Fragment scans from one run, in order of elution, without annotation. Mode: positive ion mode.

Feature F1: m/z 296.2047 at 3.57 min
69.0171,225
99.9816,190
105.0697,172
114.0933,195
118.0082,181
127.1603,225
133.0625,195
141.0631,212
152.0634,455
153.0718,195
165.0721,420
165.9276,234
166.0753,172
167.0876,203
167.1116,217
168.0869,420
178.0730,172
179.0807,168
195.0790,999
196.0886,270
200.9267,177
203.0834,279
205.0981,177
209.8973,172
214.9474,248
235.0673,323
237.1259,181
296.2054,172

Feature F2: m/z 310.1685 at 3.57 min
97.0717,220
112.1098,454
121.0282,172
123.8758,67
128.1452,196
140.1050,182
142.9748,239
159.0652,182
171.1311,249
174.0911,163
179.0843,229
197.0414,999
198.0383,435
199.0298,201
223.0585,91
234.8934,210
237.0611,244
245.1577,153
258.9360,158
276.9164,225
279.1398,167
310.1686,598

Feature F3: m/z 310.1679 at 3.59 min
68.0466,188
98.0920,337
107.0848,200
112.1143,240
113.1216,223
115.0305,194
122.9714,217
133.0624,234
143.0890,325
165.0697,205
171.0927,274
178.0682,240
183.8565,177
188.1096,263
197.0419,999
197.1081,194
198.0463,245
202.0821,211
210.0240,183
222.0465,223
223.0671,223
225.0753,274
234.0521,223
236.0538,223
256.7499,177
268.0623,160
276.1086,217
279.1296,177

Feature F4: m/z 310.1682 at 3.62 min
59.9002,187
98.0959,152
112.1077,152
115.0923,210
130.1580,167
135.0278,144
145.0501,148
166.9955,148
178.0919,128
180.8114,171
184.0290,109
195.8999,128
197.0017,155
197.0413,999
198.0444,117
200.0387,105
212.0941,194
222.0457,167
225.0661,163
229.1150,175
276.9092,163
279.0994,144
279.1227,163
280.1278,152
280.8211,117
281.1213,167
285.9539,140
295.9411,264

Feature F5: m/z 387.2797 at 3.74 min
86.0426,129
117.9563,148
149.0300,183
154.9776,84
178.1183,607
178.1666,77
179.1162,112
179.1429,67
179.1695,74
184.9890,93
196.0924,116
196.1259,90
201.0565,145
204.8302,129
205.1321,999
206.0026,51
206.1364,96
207.0953,109
231.1383,96
246.1402,138
264.8850,109
276.9063,129
279.7519,106
321.2422,119
328.9249,145
337.7365,58
339.0948,109
345.8163,74

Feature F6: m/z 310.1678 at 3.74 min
97.9226,107
105.0820,112
110.0990,153
112.1132,309
118.0449,128
122.0331,102
124.8457,107
130.1650,112
133.0739,105
141.0749,120
153.0289,110
178.0763,110
197.0434,999
198.0487,317
199.0364,210
199.0593,107
200.0475,110
200.9464,120
213.0491,115
218.1044,110
223.0563,350
237.0794,110
250.9125,135
251.0985,105
264.1082,115
277.0952,120
279.1272,110
280.1255,161

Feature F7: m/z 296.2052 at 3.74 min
49.9427,194
63.9722,186
74.0340,210
87.8950,178
91.0566,259
96.0820,186
97.9916,178
113.1068,178
117.0243,230
126.0539,170
126.9224,178
131.0498,182
142.1312,182
151.0574,251
152.0636,639
153.0664,202
165.0708,789
166.0751,340
167.0843,999
168.0890,311
178.0756,510
179.0842,239
180.1038,194
195.0819,676
196.0872,712
202.1133,214
205.0895,186
209.0953,324

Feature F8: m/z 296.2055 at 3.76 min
84.9091,289
91.0547,220
114.0922,202
115.0519,211
119.0460,202
128.0668,220
131.0839,243
135.0858,225
151.0518,202
152.0659,939
152.1610,280
155.1734,202
159.0794,192
165.0666,449
166.0744,719
167.0858,999
178.0792,962
180.0935,215
180.8464,215
181.0686,220
181.1038,206
185.1226,321
195.0803,742
196.1175,243
198.1219,289
212.1384,206
237.1268,238
254.9132,234

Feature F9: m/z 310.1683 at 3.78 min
97.0757,100
98.0791,64
103.0556,76
112.1119,367
113.1195,62
115.0564,61
118.9592,62
133.0638,115
145.0431,70
165.0716,127
168.0699,60
174.1041,112
184.0724,70
187.0520,68
197.0418,999
198.0454,128
199.0390,89
210.0528,67
210.1287,83
222.0558,104
223.0544,94
235.0679,69
237.0717,119
238.1592,61
277.1138,73
279.1213,106
281.1183,61
289.1793,80

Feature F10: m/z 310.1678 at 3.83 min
95.8793,44
98.0943,117
110.0982,53
110.9728,44
112.1129,125
113.1193,53
145.1807,42
165.0060,45
165.0727,90
176.9970,40
197.0411,999
198.0466,162
209.0389,57
210.0524,42
211.0590,46
216.0869,43
221.0396,54
222.0521,63
223.0582,66
235.0613,73
236.0567,48
237.0700,46
249.0842,43
251.1522,42
263.9433,49
277.1060,46
279.1188,81
310.1650,283

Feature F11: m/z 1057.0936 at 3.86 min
138.0464,322
139.0468,511
158.9621,300
229.0429,344
250.1656,377
583.7686,278
655.7607,278
673.0437,233
675.1675,511
691.9852,222
724.4349,500
734.7080,377
743.7285,211
749.7219,344
755.9308,233
843.6240,300
864.8148,344
880.0107,400
894.5114,511
923.2029,289
937.9440,355
938.7244,233
943.1016,500
944.0070,999
944.0615,400
945.0157,433
952.5746,200
983.7604,300

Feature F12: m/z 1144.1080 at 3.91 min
97.9109,113
132.9936,120
152.8173,81
217.0418,128
220.0251,145
223.0933,999
224.1005,166
225.0957,149
237.1438,149
239.1648,128
315.1854,92
327.1299,149
452.4071,110
489.6777,131
494.7468,113
650.3602,152
664.5930,120
704.7246,124
710.7076,120
789.1431,110
789.2773,138
823.7994,110
882.1622,106
885.6888,149
893.8757,163
906.1337,138
943.9890,244
970.5411,99

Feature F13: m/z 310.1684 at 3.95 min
98.0972,74
112.1127,116
113.1181,58
165.0702,63
178.0777,28
197.0087,25
197.0426,999
198.0468,90
199.0441,33
204.0949,23
210.0500,27
211.0624,29
221.0423,88
222.0493,45
223.0568,36
224.0636,33
234.0496,20
235.0548,21
237.0695,40
279.1194,47

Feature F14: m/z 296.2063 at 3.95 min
48.0150,70
58.0252,69
92.0597,80
129.0683,159
131.0543,83
141.0738,120
152.0627,491
152.9747,67
153.0675,122
159.0797,110
165.0710,571
166.0769,395
167.0863,999
168.0896,222
177.0714,94
178.0782,364
179.0836,173
180.0914,78
181.1000,129
182.1093,115
190.0967,72
195.0802,856
196.0856,277
207.0890,116
209.0999,103
210.1300,69
237.1274,113
238.1332,108

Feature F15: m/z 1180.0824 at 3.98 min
107.9701,217
133.9801,169
169.0157,183
259.0552,999
259.8432,135
260.0533,425
301.1895,164
356.0394,227
413.2628,145
651.0963,222
669.9191,140
752.1607,140
758.7031,169
799.6440,241
801.9701,154
880.9566,208
901.5980,174
914.2275,183
936.8726,150
943.9944,227
944.1176,169
945.0357,183
945.4696,145
956.2526,222
962.6887,130
967.6724,179
984.5045,179
1005.0498,164

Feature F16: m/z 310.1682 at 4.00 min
53.9587,23
88.9637,27
98.0960,49
112.1123,207
131.0840,25
141.0703,24
165.0695,50
178.0831,24
196.9725,23
197.0426,999
198.0449,219
199.0381,119
199.0441,35
204.0855,47
210.0472,28
211.0573,63
221.0440,121
222.0507,145
223.0578,81
234.0534,30
235.0553,55
236.0615,33
237.0740,66
239.9381,24
263.0937,23
273.1273,25
279.1198,44
310.1646,313

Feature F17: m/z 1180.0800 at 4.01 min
64.8973,120
133.9824,211
215.1197,271
259.0562,999
260.0601,351
261.7492,125
263.1873,166
433.2017,161
445.2225,166
447.4300,171
499.0904,110
501.7171,241
565.7576,241
754.7067,151
754.8653,161
757.0870,146
778.8450,125
823.9652,125
847.5029,125
891.4082,120
893.9711,176
943.9918,326
945.0120,221
946.0576,191
953.8603,115
973.6378,221
1117.0642,151
1137.0153,110

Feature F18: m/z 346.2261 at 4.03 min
64.9822,470
102.0568,580
102.1102,504
142.0623,273
143.0913,376
144.0070,333
145.8736,299
153.0411,401
158.1151,563
159.0676,418
172.1296,350
174.0670,478
174.8980,384
175.0665,290
196.0756,376
199.0520,418
201.0676,376
202.1160,248
230.1347,999
239.0969,324
246.0932,290
246.1276,367
249.9234,367
254.1891,478
277.1778,341
286.1325,299
286.2049,401
287.1333,324

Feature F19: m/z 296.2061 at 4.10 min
91.0574,32
115.0546,29
128.0635,39
129.0667,32
131.0860,51
141.0704,115
151.0545,60
152.0624,530
153.0672,136
159.0797,36
165.0703,538
166.0765,251
167.0858,999
168.0886,152
177.0673,44
178.0780,640
179.0839,243
180.0930,37
182.0966,39
190.0812,41
191.0845,45
194.0716,32
195.0802,513
196.0851,134
197.0905,40
208.0879,35
209.0954,84
237.1268,70

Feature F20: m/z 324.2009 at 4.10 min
49.9652,67
50.9236,72
102.8638,103
112.1118,268
130.0969,103
152.0755,128
153.0609,85
165.0661,173
166.0700,103
167.0850,999
168.0857,101
168.8191,63
170.0704,72
202.1077,90
224.1448,36
245.8874,83
250.1061,92
254.1861,70
264.1017,77
276.9726,52
304.8619,47

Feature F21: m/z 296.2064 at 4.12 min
103.0547,73
107.0536,97
115.0543,54
131.0522,38
146.0741,39
152.0624,437
153.0677,88
159.0829,54
165.0695,400
166.0785,286
167.0854,999
168.0890,254
177.0695,53
178.0781,407
179.0837,212
181.0643,41
191.0840,79
194.0746,62
195.0806,793
196.0854,126
197.0895,39
204.0918,56
208.0863,51
209.0962,79
209.1307,41
219.1160,46
237.1253,47
296.2020,173

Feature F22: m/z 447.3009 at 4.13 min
110.0626,999
133.9869,529
142.8914,607
167.0858,588
183.0639,783
186.9214,705
187.1064,607
201.1581,450
214.1165,783
216.1512,529
236.1639,666
237.0885,647
239.1062,627
247.1341,607
320.0588,921
324.8873,764
329.2498,842
335.3777,901
389.2450,686
390.2666,588
405.2222,431
407.0392,666
407.3645,509
432.1705,529
433.1019,411
444.3868,647

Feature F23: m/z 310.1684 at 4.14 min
98.0982,55
112.1135,146
113.1178,32
165.0680,29
178.0785,22
197.0426,999
198.0465,117
199.0404,55
211.0564,24
221.0451,79
222.0497,53
223.0545,67
224.0574,22
235.0588,23
237.0707,31
279.1187,59

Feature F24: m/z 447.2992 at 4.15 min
152.1462,666
216.8979,687
228.0049,874
269.0734,936
340.0738,874
353.8492,999
423.2263,791

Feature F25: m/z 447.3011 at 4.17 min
107.9617,113
178.8898,100
192.0664,97
203.0593,125
204.0901,128
205.0381,128
261.9421,24
284.8949,125
288.2067,43
295.8900,137
302.1536,94
321.2883,94
341.2417,88
343.8794,143
347.1238,97
350.8754,107
391.3326,128
396.9513,37
427.2524,94
445.2705,134
447.2952,999

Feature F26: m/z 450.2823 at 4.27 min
97.0991,378
118.0665,462
123.0796,269
123.1194,453
137.0918,437
145.0756,999
146.0828,327
148.0814,319
148.1298,370
151.1512,487
163.0788,386
171.0892,731
172.0947,378
210.8903,378
213.1391,327
214.1306,965
215.1374,470
236.1364,302
239.0785,336
266.1758,285
273.1173,294
290.9197,353
320.1942,285
348.8765,411
348.9508,428
375.1873,319
378.1905,285
394.2360,353

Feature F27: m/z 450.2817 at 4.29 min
101.0451,285
108.0963,338
109.1043,247
111.0756,279
132.0496,322
133.0601,231
144.0668,263
145.0775,999
146.0756,236
151.1498,440
152.1537,242
157.0789,301
158.0722,279
169.0784,306
171.0899,462
177.1383,274
183.0939,236
191.1381,285
196.1426,215
214.1326,693
215.1415,435
218.1544,215
237.1081,349
321.2208,274
331.2065,290
339.1168,269
432.2658,226
448.2805,215

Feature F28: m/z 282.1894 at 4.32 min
46.9045,236
67.0325,211
95.8617,216
116.0618,171
127.9042,231
128.0676,236
142.0008,201
151.0094,181
152.0614,683
156.0897,181
165.0315,266
165.0730,713
166.0816,246
167.0864,863
167.1734,251
168.0895,206
169.0365,186
177.0659,206
178.2171,216
179.0862,321
184.1131,171
194.0716,201
195.0794,999
196.0841,211
209.1004,281
210.1194,226
211.1333,256
238.1318,186

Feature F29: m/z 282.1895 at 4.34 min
50.9378,96
100.0731,94
116.9360,94
128.0643,128
141.0677,276
151.0563,113
152.0621,619
153.0701,109
155.0742,94
165.0696,368
166.0785,185
167.0860,999
168.0939,234
170.8733,109
176.0645,141
178.0767,365
179.0863,185
180.0283,138
180.0871,91
181.1018,153
191.9534,111
192.0196,104
195.0779,380
196.0854,205
204.0931,212
207.0895,113
209.0968,96
237.1292,173

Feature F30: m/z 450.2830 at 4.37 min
111.0797,133
112.1057,130
137.0933,128
138.0394,138
139.0765,190
141.9769,143
144.0702,128
145.0769,653
146.0804,288
149.1354,260
155.8881,148
157.0749,798
165.0548,143
167.1451,185
169.0771,348
170.0835,178
171.0924,388
191.1437,223
195.1385,338
197.1084,250
203.0394,130
214.1332,999
215.1376,245
240.1106,185
241.1128,138
256.2047,150
394.2139,183
404.2683,213

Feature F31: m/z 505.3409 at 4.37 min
155.0989,142
199.0997,136
253.0859,142
265.1051,124
265.1440,105
315.7964,118
324.2202,105
329.2098,111
331.2207,99
367.8790,118
370.2227,121
396.8521,77
410.8584,142
411.8433,46
413.0236,155
424.1602,108
429.2747,102
431.2397,127
438.2112,93
485.0855,102
488.2687,77
498.5206,68
501.5469,121
505.3413,999

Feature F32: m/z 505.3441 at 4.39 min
121.9934,764
123.8469,627
134.0421,882
157.0134,940
184.9645,940
249.1185,901
252.0358,607
255.1545,784
263.0067,627
273.1631,705
281.2149,588
303.2062,627
310.9417,686
323.2177,686
327.8102,921
331.0070,509
378.8157,882
386.1489,882
397.8083,568
407.8424,627
422.0601,725
426.1465,745
434.0465,784
439.2993,666
446.8611,784
451.1205,999
461.1093,784
465.3199,686

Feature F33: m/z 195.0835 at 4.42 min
95.0120,203
102.9990,277
103.0697,104
115.0475,156
128.0641,242
133.1037,164
136.9822,195
137.9693,104
149.0371,164
152.0637,999
153.0608,164
156.9710,272
163.0558,108
164.0612,99
165.0211,238
165.0709,835
166.0724,558
167.0985,242
170.1897,43
174.9744,199
190.0691,173

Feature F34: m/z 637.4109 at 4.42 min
176.9809,134
195.0819,365
204.9127,75
276.8697,231
287.1602,179
296.1975,999
297.1855,343
320.1370,231
346.9125,231
356.1141,350
397.9274,320
454.9586,231
484.7964,410
484.9322,97
499.0897,455
555.4510,350
633.6276,97
635.4124,186

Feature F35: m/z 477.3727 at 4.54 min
69.8978,127
124.0420,61
134.1091,116
155.8063,125
156.9462,97
160.9963,116
207.0237,116
219.1697,77
242.9780,100
250.1781,999
251.1274,105
251.1800,241
252.0613,163
256.7117,66
259.0884,33
279.0533,33
286.7020,55
290.9129,39
319.3436,102
336.1874,64
337.2245,105
345.4019,113
351.0173,133
368.0321,75
385.2776,91
450.2210,125

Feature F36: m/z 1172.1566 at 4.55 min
143.8161,168
248.1521,145
250.1769,150
251.1242,999
252.1301,218
252.1530,164
253.0862,145
253.1780,186
256.9669,223
345.2096,127
425.9209,263
429.2338,145
442.1660,127
454.1315,145
479.4695,241
565.8188,232
598.1968,173
614.4424,191
705.8026,164
754.2416,145
867.7034,132
878.2175,309
883.1375,132
896.0486,186
923.0042,186
941.0195,132
943.4815,168
943.9882,241

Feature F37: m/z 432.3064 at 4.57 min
76.0407,198
92.9514,226
119.0851,184
123.1171,132
133.0670,179
149.9205,141
158.9271,212
161.1250,189
171.0842,141
171.1284,137
175.1483,146
183.0990,203
187.1119,160
189.1593,254
202.1020,141
202.9772,212
203.1133,174
203.1440,641
204.1812,193
214.1440,189
219.1727,999
219.2477,155
220.1749,372
271.8360,146
276.1880,193
288.9033,207
300.0954,231
392.1877,137

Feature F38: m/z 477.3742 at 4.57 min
105.0738,81
141.1481,83
164.9215,87
179.9829,73
180.0096,46
192.0748,83
204.0931,70
204.9327,87
223.8617,68
234.9665,23
236.1303,37
249.0181,60
250.1770,999
251.1268,222
251.1804,394
252.1940,66
252.9531,37
269.1094,108
289.0556,64
319.2333,46
323.1534,126
343.1750,81
363.1685,60
396.8920,23
414.7447,100
432.2160,87
474.3277,66
475.3078,77

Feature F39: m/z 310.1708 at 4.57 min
130.0741,400
135.9709,655
144.9688,344
162.9415,710
167.0086,433
167.0780,411
185.0079,366
185.0269,455
195.8890,55
197.0399,999
198.0453,400
205.1208,322
207.0666,366
222.0415,322
224.8664,400
235.0916,522
243.1610,377
286.9344,433
295.0964,555
297.1925,278
302.1607,411

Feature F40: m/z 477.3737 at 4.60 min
125.1595,74
142.9938,83
160.9938,55
187.0929,78
198.8361,55
200.1263,76
202.1077,92
203.0765,81
205.1095,62
221.1276,59
249.7505,21
250.1764,999
251.1321,64
251.1839,300
252.1751,45
252.7222,57
252.8140,76
253.1527,28
300.1472,45
302.0605,40
325.1709,21
334.1470,100
348.1743,66
389.9759,57
396.8565,78
438.0992,43
475.3256,128

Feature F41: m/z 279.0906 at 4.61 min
46.0713,248
66.9429,207
118.0060,379
125.0170,234
127.9920,248
132.8995,248
145.0250,999
156.8863,227
160.0381,193
164.0307,200
173.0056,317
181.0446,234
183.0371,420
185.0378,248
186.0475,510
199.0213,289
201.0452,269
218.0499,324
223.0472,303
236.0569,282
236.9476,289
238.0608,482
239.0693,220
241.0398,269
254.8973,317
259.0820,462
260.0710,186
277.0885,214

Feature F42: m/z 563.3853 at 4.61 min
130.8903,603
271.9706,584
283.0806,849
297.1377,905
307.9660,207
317.1636,679
333.1217,528
336.0597,811
337.1003,547
355.1836,603
368.8190,547
368.8458,170
371.2540,849
394.9833,962
415.9495,867
426.0934,471
433.0399,547
436.8836,754
473.9075,566
495.3311,396
500.1043,584
554.6731,320
556.6060,547
557.0239,245
560.9484,320
561.6556,999

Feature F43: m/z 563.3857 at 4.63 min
156.9485,706
170.9201,586
179.7880,637
198.0312,844
250.1751,586
267.1376,637
284.1597,655
301.0787,913
303.9102,741
316.7595,706
337.0965,620
349.1477,655
415.4298,792
418.9380,551
435.3538,895
445.5285,448
447.3031,672
449.8956,706
452.0554,603
488.3261,741
501.9082,689
518.2787,655
521.3007,465
523.7848,482
541.9639,999
549.3280,465
554.5837,517
558.8100,551

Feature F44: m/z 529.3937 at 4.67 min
97.0638,303
123.1134,455
124.0841,322
140.1447,999
141.1453,259
156.1343,386
175.0376,228
181.0927,348
259.9713,259
262.0163,253
268.2546,266
275.1570,228
290.9230,228
302.0465,335
327.2376,253
333.0998,322
342.2630,538
343.2715,525
349.8770,291
367.4098,322
382.2923,291
395.2798,303
411.3590,247
463.6644,278
475.2253,259
482.3936,961
504.1848,253
529.3889,247

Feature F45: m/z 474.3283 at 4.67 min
50.9591,38
52.0073,43
101.9534,57
110.0709,79
132.0838,47
157.1057,54
166.9108,65
183.9158,62
215.0523,67
225.2007,56
248.1457,46
248.8862,57
250.1751,999
251.1772,97
252.9562,57
266.1370,52
266.2991,56
284.1396,108
284.6868,75
335.8516,62
341.1427,61
358.8122,62
375.3684,82
378.0454,64
386.8964,38
402.8018,38
429.2872,54
430.2733,59

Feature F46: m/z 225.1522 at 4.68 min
91.0500,239
95.0837,204
100.9310,191
105.0709,261
108.0962,195
111.0734,191
115.0539,217
119.0872,191
121.1053,252
122.0725,369
135.0787,191
136.0799,195
137.1057,221
149.0589,326
154.0646,195
155.0741,204
156.0746,191
158.0976,221
164.1275,239
168.0780,326
170.0925,217
177.0900,404
178.0920,195
179.1454,239
195.0975,552
209.1048,213
210.1282,534
225.1517,999

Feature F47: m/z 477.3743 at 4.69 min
47.0695,321
52.0144,216
194.0547,211
202.1075,201
215.0376,201
224.9110,266
245.0452,186
250.1771,999
251.1795,156
252.1780,211
264.1629,171
269.1190,276
279.0929,241
279.1195,276
292.9121,191
313.1777,171
320.9744,201
326.1906,201
333.9320,206
351.1886,216
352.9475,246
368.8416,311
385.1014,166
402.2107,231
429.2803,181
429.3159,216
475.2859,226
475.3328,166

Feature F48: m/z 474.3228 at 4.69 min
160.0077,155
169.1035,159
184.8968,47
194.2349,190
217.1207,168
217.9955,60
247.1313,336
248.1268,77
250.1787,999
251.1846,280
265.1472,151
266.0002,198
298.8312,194
299.2545,164
343.3444,146
364.0944,125
368.9066,116
371.1386,267
372.2514,129
372.8929,121
373.1812,155
416.1562,77
437.9238,60

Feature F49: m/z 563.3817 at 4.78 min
283.2483,171
283.9119,41
302.9226,166
322.8031,52
325.9144,264
328.9901,155
332.8677,285
343.8061,181
347.2504,181
356.2236,186
374.8870,171
441.9864,295
501.6592,212
505.3301,202
523.1161,129
560.0063,93
560.2560,212
560.4727,124
561.3591,492
563.3764,999

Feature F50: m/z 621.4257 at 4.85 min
151.9722,943
237.1287,999
296.9493,452
313.2065,584
319.2337,452
330.1500,716
336.8668,716
352.2343,452
418.0145,490
429.3539,490
434.7028,698
458.9799,716
465.0590,867
468.1285,415
491.8076,641
495.0482,829
499.2373,415
514.8959,584
535.2949,716
539.7200,509
540.2194,829
545.9615,509
551.4394,773
573.2479,528
594.5958,471
595.3094,641
617.5946,358
619.3220,528

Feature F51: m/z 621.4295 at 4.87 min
112.9927,49
142.0744,41
168.9460,40
228.9319,45
248.8708,43
258.2609,46
265.1023,44
305.1193,45
313.1994,47
322.9355,42
329.1418,46
330.8664,42
392.7204,54
413.2468,42
424.0175,43
432.8374,38
447.3080,43
450.8677,46
459.2528,42
495.0259,39
505.3213,41
525.6046,39
582.1934,41
612.9293,37
617.9260,38
618.5743,40
619.0594,63
621.4211,999

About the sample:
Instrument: maXis
Sample: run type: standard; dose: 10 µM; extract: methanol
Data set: NIH Pharmacologically Active Library
